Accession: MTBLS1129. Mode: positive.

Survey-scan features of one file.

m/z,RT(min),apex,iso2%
608.793,0.33,5.2e3,-
360.999,0.33,5.0e3,-
640.905,0.33,4.0e3,-
496.809,0.33,2.8e4,-
662.735,0.33,2.8e4,-
542.733,0.33,2.7e4,-
594.744,0.33,2.5e4,-
730.724,0.33,1.9e4,-
390.946,0.33,1.8e4,-
746.695,0.33,1.7e4,-
678.706,0.33,1.6e4,-
360.832,0.33,1.6e4,-
394.874,0.33,1.5e4,-
192.909,0.33,1.4e4,-
460.770,0.33,1.4e4,-
544.731,0.33,1.3e4,-
630.788,0.33,1.3e4,-
798.709,0.33,1.2e4,-
714.746,0.33,1.2e4,-
596.745,0.33,9.9e3,-
387.004,0.33,9.4e3,-
542.899,0.33,8.7e3,-
233.984,0.33,8.4e3,-
383.935,0.33,6.1e3,-
326.886,0.33,5.8e3,-
219.080,0.33,4.8e3,-
106.948,0.33,4.3e3,-
402.977,0.34,1.4e4,-
319.016,0.34,6.6e3,-
213.073,0.34,1.7e4,-
217.937,0.34,1.5e4,-
156.883,0.34,7.2e3,-
380.906,0.35,1.6e4,-
321.888,0.35,1.3e4,-
250.093,0.35,8.9e3,-
174.894,0.35,4.2e3,-
399.142,0.35,2.8e4,-
332.955,0.35,2.8e4,-
185.956,0.35,2.8e4,-
158.089,0.35,2.6e4,-
280.092,0.35,1.8e4,-
290.144,0.35,1.6e4,-
350.927,0.35,1.6e4,-
658.902,0.35,1.6e4,-
170.089,0.35,1.4e4,-
304.160,0.35,1.3e4,-
169.984,0.35,1.1e4,-
479.950,0.35,1.0e4,-
189.132,0.35,9.1e3,-
353.051,0.35,8.6e3,-
497.926,0.35,8.2e3,-
336.945,0.35,6.7e3,-
631.862,0.35,6.2e3,-
660.895,0.35,5.6e3,-
157.105,0.35,4.5e3,-
414.002,0.36,2.3e4,-
435.987,0.36,1.9e4,-
451.960,0.36,1.7e4,-
430.004,0.36,1.4e4,-
473.943,0.36,1.2e4,-
288.983,0.36,9.1e3,-
413.117,0.36,8.9e3,-
163.971,0.36,7.9e3,-
86.094,0.36,7.8e3,-
103.036,0.36,7.5e3,-
347.034,0.36,5.5e3,-
420.013,0.36,5.4e3,-
402.964,0.36,5.0e3,-
357.055,0.36,4.7e3,-
442.008,0.36,4.0e3,-
298.991,0.36,2.4e4,-
84.042,0.36,2.2e4,-
219.044,0.36,1.5e4,-
283.017,0.36,1.4e4,-
159.074,0.36,1.4e4,-
549.052,0.36,1.2e4,-
565.026,0.36,1.1e4,-
102.052,0.36,9.6e3,-
335.073,0.36,8.9e3,-
674.065,0.36,6.6e3,-
712.026,0.36,6.1e3,-
908.265,0.36,6.0e3,-
320.976,0.36,5.3e3,-
533.076,0.36,4.1e3,-
446.898,0.36,3.9e3,-
424.917,0.36,3.9e3,-
268.982,0.36,3.8e3,-
430.228,0.36,3.8e3,-
652.076,0.37,7.4e3,-
359.921,0.37,6.8e3,-
340.017,0.37,6.3e3,-
378.070,0.37,5.9e3,-
262.100,0.37,5.9e3,-
306.936,0.37,5.0e3,-
80.970,0.37,4.9e3,-
334.033,0.37,4.6e3,-
253.007,0.37,3.8e3,-
261.100,0.37,2.0e4,-
746.212,0.37,7.0e3,-
503.008,0.37,5.5e3,-
300.053,0.37,4.6e3,-
381.957,0.37,4.5e3,-
435.834,0.37,3.9e3,-
449.077,0.38,2.6e4,-
264.118,0.38,1.8e4,-
171.147,0.38,1.6e4,-
332.094,0.38,8.7e3,-
138.052,0.38,8.1e3,-
584.160,0.38,6.6e3,-
332.883,0.38,5.8e3,-
391.147,0.38,4.8e3,-
422.104,0.38,3.8e3,-
298.051,0.38,2.3e4,-
369.247,0.38,1.4e4,-
705.188,0.38,1.3e4,-
102.089,0.38,1.2e4,-
689.211,0.38,6.1e3,-
359.200,0.38,6.0e3,-
668.026,0.38,5.0e3,-
488.256,0.38,4.6e3,-
479.049,0.38,4.4e3,-
346.039,0.39,1.9e4,-
247.041,0.39,1.8e4,-
518.261,0.39,1.2e4,-
386.235,0.39,9.4e3,-
473.117,0.39,9.4e3,-
325.041,0.39,9.2e3,-
329.192,0.39,8.8e3,-
581.975,0.39,5.8e3,-
867.239,0.39,5.7e3,-
345.214,0.39,5.6e3,-
399.974,0.39,5.5e3,-
383.996,0.39,5.1e3,-
317.191,0.39,5.0e3,-
683.999,0.39,4.8e3,-
432.242,0.39,4.6e3,-
202.129,0.39,4.5e3,-
319.139,0.39,4.1e3,-
630.076,0.39,4.1e3,-
314.084,0.39,3.9e3,-
851.265,0.39,3.7e3,-
575.133,0.39,3.7e3,-
347.025,0.40,2.7e4,-
324.058,0.40,2.5e4,-
371.113,0.40,2.4e4,-
402.018,0.40,2.3e4,-
186.106,0.40,2.2e4,-
137.044,0.40,2.1e4,-
387.019,0.40,1.4e4,-
408.006,0.40,1.4e4,-
361.181,0.40,1.3e4,-
119.033,0.40,1.2e4,-
343.208,0.40,1.2e4,-
325.046,0.40,1.2e4,-
263.015,0.40,1.2e4,-
339.068,0.40,1.1e4,-
187.105,0.40,1.0e4,-
238.036,0.40,1.0e4,-
246.087,0.40,8.9e3,-
363.185,0.40,8.5e3,-
245.112,0.40,7.6e3,-
404.023,0.40,7.4e3,-
330.056,0.40,7.3e3,-
484.279,0.40,7.1e3,-
388.025,0.40,7.1e3,-
384.979,0.40,6.8e3,-
400.952,0.40,6.2e3,-
710.061,0.40,6.0e3,-
385.127,0.40,5.8e3,-
373.220,0.40,5.7e3,-
338.180,0.40,5.0e3,-
97.026,0.40,4.9e3,-
521.953,0.40,4.7e3,-
409.003,0.40,4.2e3,-
709.072,0.40,4.2e3,-
150.075,0.40,4.2e3,-
459.984,0.40,3.9e3,-
589.151,0.40,3.7e3,-
173.089,0.40,3.7e3,-
362.013,0.40,2.8e4,-
405.207,0.40,1.4e4,-
483.994,0.40,1.2e4,-
192.157,0.40,1.1e4,-
234.905,0.40,7.3e3,-
166.084,0.40,5.7e3,-
499.983,0.40,5.7e3,-
172.130,0.40,5.0e3,-
375.218,0.40,4.0e3,-
204.380,0.41,1.7e4,-
145.046,0.41,1.6e4,-
284.078,0.41,7.4e3,-
192.029,0.41,4.8e3,-
222.025,0.41,8.6e3,-
161.978,0.42,1.2e4,-
275.933,0.42,8.9e3,-
279.089,0.42,6.9e3,-
270.952,0.42,1.6e4,-
193.928,0.42,1.1e4,-
297.989,0.42,5.3e3,-
154.939,0.42,3.7e3,-
